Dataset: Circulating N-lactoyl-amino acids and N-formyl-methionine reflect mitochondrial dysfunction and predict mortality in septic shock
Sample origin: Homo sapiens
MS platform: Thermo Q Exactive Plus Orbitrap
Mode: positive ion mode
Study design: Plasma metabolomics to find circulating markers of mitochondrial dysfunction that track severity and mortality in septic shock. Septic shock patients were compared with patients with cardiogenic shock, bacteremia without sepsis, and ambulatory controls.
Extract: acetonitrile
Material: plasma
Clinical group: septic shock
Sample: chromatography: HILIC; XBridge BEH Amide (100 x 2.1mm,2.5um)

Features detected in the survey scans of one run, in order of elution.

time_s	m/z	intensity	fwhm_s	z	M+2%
372	919.964	1.2e6	9	2	-
372	518.966	1.2e6	20	-	-
372	849.941	1.2e6	11	2	-
372	638.012	1.1e6	7	-	-
372	75.444	1.1e6	5	-	-
372	802.019	1.1e6	8	-	-
372	960.966	1.1e6	7	-	-
372	715.457	1.1e6	10	-	-
372	732.498	1.1e6	8	2	-
372	720.015	1.0e6	9	2	-
372	867.482	9.0e5	9	2	-
372	826.481	8.2e5	9	-	-
372	551.451	8.2e5	16	-	-
372	814.501	7.7e5	7	-	-
372	797.460	7.5e5	10	-	-
372	679.516	7.4e5	5	-	-
372	78.107	7.3e5	9	-	-
372	908.483	6.9e5	8	-	-
372	838.462	6.8e5	10	-	-
372	768.440	6.7e5	18	-	-
372	84.556	5.7e5	6	-	-
372	563.933	5.5e5	13	-	-
372	984.925	5.4e5	11	-	-
372	469.448	5.4e5	15	-	-
372	809.441	5.2e5	16	-	-
372	87.218	4.8e5	10	-	-
372	481.931	4.5e5	26	-	-
372	802.520	4.4e5	6	-	-
372	226.976	4.2e5	34	-	-
372	415.959	4.2e5	15	-	-
372	843.521	3.8e5	7	-	-
372	93.667	3.7e5	6	-	-
372	199.991	3.7e5	16	-	-
372	555.000	3.6e5	13	-	-
372	884.522	3.2e5	14	-	-
372	664.998	3.1e5	7	-	-
372	444.985	2.9e5	10	-	-
372	469.936	2.8e5	11	-	-
372	278.944	2.8e5	20	-	-
372	938.007	2.5e5	5	-	-
372	964.958	2.5e5	6	-	-
372	442.951	2.5e5	8	-	-
372	108.249	2.4e5	29	-	-
372	598.991	2.2e5	17	-	-
372	646.937	2.1e5	10	-	-
372	792.964	2.1e5	7	-	-
372	73.551	2.1e5	6	-	-
372	72.220	2.1e5	7	-	-
372	459.948	2.0e5	10	-	-
372	80.769	2.0e5	9	-	-
372	71.658	1.9e5	14	-	-
372	447.109	1.8e5	10	-	-
372	75.556	1.7e5	7	-	-
372	128.750	1.3e5	7	-	-
374	878.962	1.2e6	10	-	-
374	972.945	1.1e6	10	-	-
374	931.944	9.1e5	9	2	-
374	756.459	9.0e5	15	-	-
374	486.489	7.6e5	9	2	-
374	884.022	7.2e5	6	-	-
374	879.462	5.8e5	7	-	-
374	582.995	4.9e5	5	-	-
374	896.502	4.8e5	8	-	-
374	891.945	4.8e5	10	-	-
374	949.486	4.2e5	7	-	-
374	950.962	4.1e5	10	-	-
374	457.467	3.0e5	13	-	-
374	87.749	2.9e5	10	-	-
375	704.953	1.2e6	17	-	-
375	738.917	9.5e5	21	-	-
375	742.968	5.4e5	11	-	-
375	269.147	5.4e5	25	-	-
375	266.609	4.3e5	29	-	-
375	269.027	4.1e5	9	-	-
375	873.901	4.0e5	16	-	-
375	271.421	3.7e5	30	-	-
375	821.421	3.2e5	9	-	-
375	187.024	3.2e5	16	-	-
375	186.968	3.1e5	7	-	-
375	903.425	3.1e5	9	-	-
375	105.581	2.6e5	34	-	-
375	524.953	2.1e5	18	-	-
376	492.908	1.5e6	3	-	-
376	668.894	1.4e6	17	-	-
376	574.911	1.4e6	3	-	-
376	586.891	1.2e6	5	-	-
376	438.916	1.1e6	5	-	-
376	504.888	1.0e6	5	-	-
376	750.897	9.9e5	18	-	-
376	520.920	7.3e5	21	-	-
376	646.912	7.0e5	18	-	-
376	460.924	6.7e5	21	-	-
376	294.939	6.3e5	18	-	-
376	624.930	5.3e5	17	-	-
376	564.909	5.2e5	3	-	-
376	545.889	4.8e5	15	-	-
376	439.925	4.8e5	18	-	-
376	520.945	4.4e5	9	-	-
376	463.887	3.1e5	10	-	-
376	106.972	3.0e5	22	-	-
